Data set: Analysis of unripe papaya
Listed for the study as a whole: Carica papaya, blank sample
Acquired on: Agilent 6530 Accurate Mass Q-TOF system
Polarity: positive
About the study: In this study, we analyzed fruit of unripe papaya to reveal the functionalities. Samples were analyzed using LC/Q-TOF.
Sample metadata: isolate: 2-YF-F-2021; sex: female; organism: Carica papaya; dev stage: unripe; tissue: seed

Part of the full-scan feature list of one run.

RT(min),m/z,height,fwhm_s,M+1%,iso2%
17.20,158.001,1.5e3,14,-,-
17.21,520.328,3.3e3,4,28,-
17.21,158.966,2.6e3,2,-,-
17.21,112.004,1.5e3,2,-,-
17.22,398.105,1.2e3,9,-,-
17.24,255.183,1.7e3,7,-,-
17.25,254.172,1.5e3,5,-,-
17.25,299.049,1.6e3,5,-,-
17.25,254.175,1.4e3,4,-,-
17.29,140.955,1.2e3,17,-,-
17.33,473.332,3.4e3,4,-,-
17.34,294.187,1.2e3,4,-,-
17.37,142.999,2.2e3,3,-,-
17.38,152.036,1.2e3,14,-,-
17.39,158.963,2.9e3,59,-,-
17.41,267.180,1.9e3,4,54,-
17.42,280.187,1.2e3,4,-,-
17.43,256.187,1.5e3,3,-,-
17.43,182.967,1.2e3,5,-,-
17.45,256.188,2.8e3,5,-,-
17.46,210.178,1.4e3,4,-,-
17.46,221.172,1.5e3,5,-,-
17.46,236.164,1.2e3,5,-,-
17.46,224.165,1.2e3,3,-,-
17.46,564.354,2.3e3,4,-,-
17.46,124.111,2.0e3,4,-,-
17.46,229.673,1.4e3,5,-,-
17.46,146.059,1.4e3,4,-,-
17.46,473.335,1.3e3,1,-,-
17.47,380.277,3.6e3,5,26,-
17.47,477.525,2.9e3,2,-,-
17.47,366.263,1.2e3,4,-,-
17.47,408.291,1.7e3,5,-,-
17.48,539.270,2.4e3,5,-,-
17.48,192.064,2.5e3,3,-,-
17.48,538.274,1.5e3,5,-,-
17.52,182.966,1.2e3,2,-,-
17.54,158.001,1.2e3,10,-,-
17.55,112.006,2.0e3,56,-,-
17.58,151.949,1.4e3,7,-,-
17.61,239.305,3.5e3,2,-,-
17.61,143.000,2.2e3,74,-,-
17.61,538.331,1.2e3,1,-,-
17.62,380.276,2.1e3,4,-,-
17.62,124.111,1.7e3,4,-,-
17.62,247.684,2.1e3,10,-,-
17.63,238.974,2.8e3,3,-,-
17.63,239.019,1.9e3,1,-,-
17.63,229.173,2.9e3,5,37,-
17.63,511.325,2.0e3,5,-,-
17.64,239.305,3.5e3,2,-,-
17.64,240.185,1.7e3,1,-,-
17.69,350.084,2.6e3,4,-,-
17.69,182.967,1.4e3,5,-,-
17.70,608.380,1.3e3,4,-,-
17.71,246.175,1.6e3,4,-,-
17.71,491.343,1.6e3,11,-,-
17.71,506.295,1.2e3,5,-,-
17.73,244.180,1.8e3,5,-,-
17.73,253.163,1.2e3,3,-,-
17.73,325.219,2.8e3,9,-,-
17.73,487.349,1.3e3,5,48,-
17.74,244.176,1.4e3,4,-,-
17.76,369.161,2.7e3,5,23,-
17.76,130.065,2.0e3,5,-,-
17.77,369.165,2.7e3,2,-,-
17.78,149.951,1.9e3,69,-,-
17.79,182.965,1.2e3,1,-,-
17.79,246.177,1.4e3,13,-,-
17.80,239.685,1.9e3,2,-,-
17.81,220.167,1.5e3,4,-,-
17.82,407.289,1.3e3,6,38,-
17.82,247.689,1.5e3,2,-,-
17.82,511.323,1.2e3,3,-,-
17.83,630.233,2.0e3,4,42,-
17.84,209.079,2.1e3,5,-,-
17.86,220.169,1.4e3,4,-,-
17.86,152.035,1.2e3,8,-,-
17.89,325.220,2.8e3,6,-,-
17.89,245.188,2.2e3,5,-,-
17.89,489.365,1.3e3,4,-,-
17.90,245.687,1.3e3,2,-,-
17.90,245.185,2.2e3,4,-,-
17.91,198.937,1.2e3,4,-,-
17.92,335.219,1.4e3,3,-,-
17.93,550.325,1.4e3,2,-,-
17.95,97.968,1.7e3,39,-,-
18.02,374.142,2.0e3,4,21,-
18.06,247.183,2.5e3,5,-,-
18.06,246.174,1.3e3,3,-,-
18.10,248.191,2.2e3,5,-,-
18.11,239.180,1.9e3,9,-,-
18.12,357.236,1.3e3,3,-,-
18.14,248.194,2.0e3,2,-,-
18.15,334.071,2.4e3,4,-,-
18.15,232.116,2.3e3,4,-,-
18.16,350.043,1.5e3,5,-,-
18.18,198.938,1.3e3,3,-,-
18.20,246.175,1.5e3,4,-,-
18.20,128.023,1.2e3,40,-,-
18.22,501.365,2.1e3,4,-,-
18.22,151.949,1.3e3,33,-,-
18.23,182.968,1.3e3,6,-,-
18.24,158.000,1.3e3,10,-,-
18.26,271.055,2.8e3,5,-,-
18.26,265.184,2.3e3,5,-,-
18.29,270.204,2.6e3,6,-,-
18.29,198.937,1.3e3,13,-,-
18.30,379.247,1.3e3,5,-,-
18.31,169.049,1.2e3,3,-,-
18.32,251.182,1.7e3,1,-,-
18.34,158.966,2.1e3,4,-,-
18.35,262.187,1.5e3,3,-,-
18.36,149.952,1.6e3,19,-,-
18.39,97.968,1.6e3,8,-,-
18.41,158.967,2.3e3,3,-,-
18.44,223.987,1.9e3,78,-,-
18.46,182.965,1.4e3,2,-,-
18.47,401.260,1.3e3,4,42,-
18.48,163.131,1.5e3,10,-,-
18.50,252.188,1.2e3,3,-,-
18.51,149.953,1.5e3,3,-,-
18.52,223.987,1.7e3,16,-,-
18.53,158.967,2.3e3,5,-,-
18.53,239.692,1.7e3,5,-,-
18.53,478.373,1.4e3,5,-,-
18.54,59.050,1.2e3,6,-,-
18.55,252.189,1.2e3,3,-,-
18.56,245.187,1.4e3,4,-,-
18.57,238.680,2.9e3,9,-,-
18.57,198.938,1.2e3,7,-,-
18.59,163.131,1.7e3,11,-,-
18.63,479.086,2.0e3,5,-,-
18.63,476.356,1.9e3,5,-,-
18.65,158.964,2.3e3,12,-,-
18.65,598.246,3.7e3,4,33,-
18.65,603.203,1.2e3,3,44,-
18.65,152.035,1.2e3,8,-,-
18.66,149.951,1.7e3,10,-,-
18.66,254.692,1.4e3,4,-,-
18.66,254.696,1.4e3,7,-,-
18.68,182.970,1.3e3,4,-,-
18.70,140.954,1.2e3,16,-,-
18.71,163.132,2.0e3,4,-,-
18.71,152.037,1.2e3,20,-,-
18.72,458.120,1.3e3,1,-,-
18.73,238.680,2.3e3,16,-,-
18.75,476.353,1.7e3,20,-,-
18.77,182.972,1.2e3,7,-,-
18.79,158.964,2.5e3,18,-,-
18.80,234.077,1.2e3,4,-,-
18.80,234.074,1.6e3,4,-,-
18.81,158.044,1.7e3,4,-,-
18.81,143.000,2.3e3,23,-,-
18.82,158.966,1.9e3,5,-,-
18.83,183.191,2.2e3,7,-,-
18.85,223.988,1.7e3,11,-,-
18.88,112.006,2.0e3,124,-,-
18.90,245.139,1.3e3,4,-,-
18.90,598.242,1.3e3,3,-,-
18.92,400.097,1.3e3,5,-,-
18.93,158.003,1.3e3,5,-,-
18.95,503.380,2.8e3,5,37,-
19.00,182.968,1.4e3,11,-,-
19.01,149.952,1.8e3,57,-,-
19.04,158.001,1.4e3,5,-,-
19.04,238.681,1.9e3,7,-,-
19.07,223.988,2.1e3,12,-,-
19.08,441.148,1.5e3,3,-,-
19.10,503.382,3.0e3,6,42,-
19.10,476.358,1.4e3,2,-,-
19.11,158.966,2.0e3,8,-,-
19.12,140.954,1.2e3,8,-,-
19.14,182.187,1.2e3,2,-,-
19.14,143.000,2.3e3,61,-,-
19.14,151.949,1.2e3,14,-,-
19.15,107.070,1.5e3,7,-,-
19.17,217.110,2.0e3,2,-,-
19.17,383.264,1.8e3,7,-,-
19.18,111.009,2.2e3,155,-,-
19.18,217.105,1.9e3,3,-,-
19.19,238.680,1.6e3,6,-,-
19.23,476.354,1.2e3,2,-,-
19.25,383.259,1.4e3,2,-,-
19.27,252.193,2.1e3,3,-,-
19.28,383.263,1.5e3,1,-,-
19.28,158.964,2.1e3,5,-,-
19.29,383.268,1.3e3,2,-,-
19.30,158.000,1.3e3,3,-,-
19.31,182.969,1.2e3,5,-,-
19.34,129.022,1.2e3,3,-,-
19.35,158.003,1.3e3,7,-,-
19.35,238.682,1.3e3,6,-,-
19.43,168.049,3.0e3,92,-,-
19.44,217.105,1.4e3,14,-,-
19.46,158.964,2.2e3,7,-,-
19.47,223.987,2.0e3,55,-,-
19.47,165.136,1.4e3,7,-,-
19.49,198.939,1.5e3,14,-,-
19.50,143.001,2.1e3,3,-,-
19.51,152.036,1.3e3,26,-,-
19.52,475.349,2.7e3,31,-,-
19.58,140.953,1.2e3,7,-,-
19.59,511.308,2.3e3,3,32,-
19.60,128.023,1.6e3,21,-,-
19.61,168.048,2.6e3,3,-,-
19.63,184.023,2.0e3,6,-,-
19.63,238.178,3.0e3,21,-,-
19.63,108.073,1.6e3,16,-,-
19.64,368.056,2.4e3,4,-,-
19.64,158.965,2.1e3,8,-,-
19.65,185.113,3.0e3,18,-,-
19.65,194.172,1.3e3,6,-,-
19.66,151.948,1.2e3,20,-,-
19.70,140.954,1.2e3,15,-,-
19.72,182.971,1.2e3,5,-,-
19.72,122.966,1.2e3,1,-,-
19.75,152.036,1.2e3,5,-,-
19.80,158.967,1.8e3,2,-,-
19.81,158.001,1.4e3,6,-,-
19.84,182.971,1.4e3,5,-,-
19.85,218.208,1.2e3,2,-,-
19.86,144.982,1.2e3,16,-,-
19.87,103.955,1.3e3,10,-,-
19.87,180.158,1.3e3,12,-,-
19.92,475.354,1.6e3,4,-,-
19.93,198.940,1.2e3,6,-,-
19.95,182.969,1.4e3,7,-,-
19.96,129.050,1.3e3,5,-,-
20.00,158.965,2.2e3,22,-,-
20.01,97.966,1.2e3,3,-,-
20.02,209.081,1.5e3,1,-,-
20.02,255.938,1.3e3,11,-,-
20.02,198.939,1.2e3,5,-,-
20.05,209.081,1.9e3,2,-,-
20.06,158.963,1.9e3,2,-,-
20.07,238.180,2.5e3,6,-,-
20.07,489.094,1.8e3,4,-,-
20.08,309.226,3.4e3,12,22,-
20.09,103.955,1.3e3,14,-,-
20.10,89.060,1.6e3,18,-,-
20.11,112.008,1.6e3,3,-,-
20.12,224.184,2.6e3,7,-,-
20.12,151.094,1.2e3,2,-,-
20.13,208.162,1.2e3,10,-,-
20.14,238.179,2.7e3,18,-,-
20.14,158.966,1.7e3,3,-,-
20.15,149.951,1.5e3,8,-,-
20.15,182.970,1.3e3,4,-,-
20.16,223.988,2.0e3,4,-,-
20.20,224.183,1.6e3,2,-,-
20.22,129.053,1.9e3,23,-,-
20.24,182.966,1.5e3,2,-,-
20.25,223.988,1.6e3,6,-,-
20.25,152.034,1.3e3,3,-,-
20.26,493.358,2.3e3,5,-,-
20.27,168.049,2.7e3,32,-,-
20.27,129.053,2.1e3,12,-,-
20.30,207.160,1.5e3,2,-,-
20.32,149.954,1.3e3,3,-,-
20.33,128.021,1.2e3,2,-,-
20.36,158.968,1.7e3,4,-,-
20.37,59.049,1.2e3,4,-,-
20.37,255.936,1.3e3,10,-,-
20.42,198.938,1.2e3,17,-,-
20.42,157.999,1.2e3,3,-,-
20.43,158.965,2.0e3,10,-,-
20.44,143.000,2.1e3,32,-,-
20.46,112.006,2.1e3,46,-,-
20.46,238.179,2.0e3,6,-,-
20.46,155.047,1.6e3,3,-,-
20.50,155.045,1.2e3,2,-,-
20.51,475.355,1.4e3,2,-,-
20.51,149.954,1.3e3,2,-,-
20.53,149.951,1.4e3,14,-,-
20.54,475.348,1.3e3,2,-,-
20.57,475.354,1.2e3,2,-,-
20.58,238.181,2.0e3,9,-,-
20.58,158.967,1.4e3,1,-,-
20.58,152.037,1.3e3,6,-,-
20.61,475.351,1.4e3,9,-,-
20.62,158.966,1.9e3,9,-,-
20.66,103.955,1.3e3,31,-,-
20.66,182.970,1.2e3,7,-,-
20.67,183.095,1.4e3,3,-,-
20.67,200.126,1.3e3,2,-,-
20.68,183.100,1.8e3,5,-,-
20.68,238.179,2.0e3,13,-,-
20.69,149.952,1.5e3,28,-,-
20.73,350.250,1.8e3,3,-,-
20.74,182.966,1.4e3,3,-,-
20.74,184.113,1.2e3,8,-,-
20.77,211.168,1.3e3,5,-,-
20.78,475.355,1.4e3,3,-,-
20.81,198.939,1.3e3,26,-,-
20.82,223.988,2.2e3,11,-,-
20.88,152.049,2.1e3,5,-,-
20.88,184.114,1.2e3,6,-,-
20.89,122.965,1.3e3,2,-,-
20.89,153.038,1.2e3,3,-,-
20.90,152.046,1.9e3,3,-,-
20.90,342.262,2.5e3,5,30,-
20.95,143.001,2.1e3,25,-,-
20.97,161.094,1.5e3,5,-,-
20.97,182.968,1.4e3,6,-,-
20.98,475.349,1.3e3,14,-,-
20.99,122.964,1.6e3,10,-,-
21.02,223.987,1.8e3,3,-,-
21.03,158.965,2.1e3,25,-,-
21.06,223.987,2.1e3,16,-,-
21.06,149.955,1.2e3,2,-,-
21.06,475.351,1.2e3,32,-,-
21.10,182.968,1.6e3,3,-,-
21.10,149.953,1.6e3,9,-,-
21.13,238.178,1.7e3,5,-,-
21.14,84.960,3.3e3,317,-,-
21.15,182.966,1.2e3,1,-,-
21.17,158.965,1.6e3,3,-,-
21.17,182.970,1.2e3,4,-,-
21.18,198.939,1.2e3,15,-,-
21.19,149.951,1.4e3,14,-,-
21.19,168.049,3.3e3,33,18,-
21.22,158.968,1.6e3,6,-,-
21.24,158.964,1.7e3,6,-,-
21.26,128.024,1.4e3,50,-,-
21.29,111.009,1.9e3,16,-,-
21.33,182.967,1.3e3,5,-,-
21.34,238.179,1.4e3,10,-,-
21.34,463.229,1.3e3,4,42,-
21.34,182.972,1.2e3,3,-,-
21.38,239.129,1.3e3,5,-,-
21.40,143.000,2.3e3,12,-,-
21.41,168.051,2.1e3,2,-,-
21.42,158.966,1.8e3,11,-,-
21.45,122.964,1.6e3,4,-,-
21.47,198.938,1.2e3,6,-,-
21.48,149.951,1.3e3,4,-,-
21.49,142.999,2.2e3,2,-,-
21.51,111.011,1.6e3,2,-,-
21.51,149.954,1.2e3,2,-,-
21.54,168.048,2.3e3,2,-,-
21.54,158.968,1.8e3,5,-,-
21.54,223.987,2.3e3,30,-,-
21.57,151.950,1.2e3,3,-,-
21.58,182.967,1.4e3,9,-,-
21.59,149.951,1.5e3,20,-,-
21.61,378.046,3.0e3,3,20,-
21.62,128.022,1.2e3,10,-,-
21.63,152.036,1.2e3,10,-,-
21.64,158.966,1.5e3,4,-,-
21.65,238.176,1.2e3,1,-,-
21.66,143.000,2.4e3,25,-,-
21.67,171.146,1.3e3,3,-,-
21.67,230.173,1.2e3,5,-,-
21.69,255.937,1.3e3,5,-,-
21.71,238.180,1.3e3,4,-,-
21.73,158.965,1.6e3,9,-,-
21.73,182.971,1.2e3,3,-,-
21.74,168.049,2.9e3,38,-,-
21.78,198.939,1.4e3,17,-,-
21.78,182.968,1.4e3,6,-,-
21.78,122.963,1.4e3,31,-,-
21.80,200.162,1.3e3,10,-,-
21.83,107.070,1.5e3,39,-,-
21.85,171.147,1.5e3,12,-,-
21.86,158.968,1.5e3,4,-,-
21.88,238.180,1.2e3,11,-,-
21.88,239.129,1.3e3,3,-,-
21.89,344.223,1.2e3,3,-,-
21.90,198.937,1.2e3,3,-,-
21.93,158.966,1.6e3,23,-,-
21.93,152.036,1.2e3,11,-,-
21.96,216.194,1.4e3,4,-,-
21.97,238.178,1.4e3,12,-,-
22.05,223.986,2.0e3,15,-,-
22.06,189.202,1.8e3,5,-,-
22.09,115.075,1.7e3,6,-,-
22.09,171.147,1.4e3,7,-,-
22.10,111.043,2.3e3,12,-,-
22.17,239.126,1.2e3,4,-,-
22.17,129.020,1.2e3,9,-,-
22.22,238.177,1.4e3,5,-,-
22.22,122.964,1.4e3,23,-,-
22.22,239.129,1.3e3,6,-,-
22.24,158.968,1.5e3,5,-,-
22.26,163.074,1.7e3,35,-,-
22.27,198.939,1.4e3,42,-,-
22.31,158.968,1.4e3,2,-,-
22.32,182.970,1.3e3,8,-,-
22.33,123.047,1.2e3,3,-,-
22.35,182.968,1.3e3,3,-,-
22.38,158.966,1.8e3,13,-,-
22.40,149.952,1.3e3,19,-,-
22.42,182.971,1.2e3,5,-,-
22.43,168.049,2.4e3,13,-,-
22.45,163.073,1.4e3,4,-,-
22.47,158.964,1.5e3,4,-,-
22.50,171.147,1.5e3,37,-,-
22.50,168.052,2.4e3,4,-,-
22.51,152.038,1.2e3,2,-,-
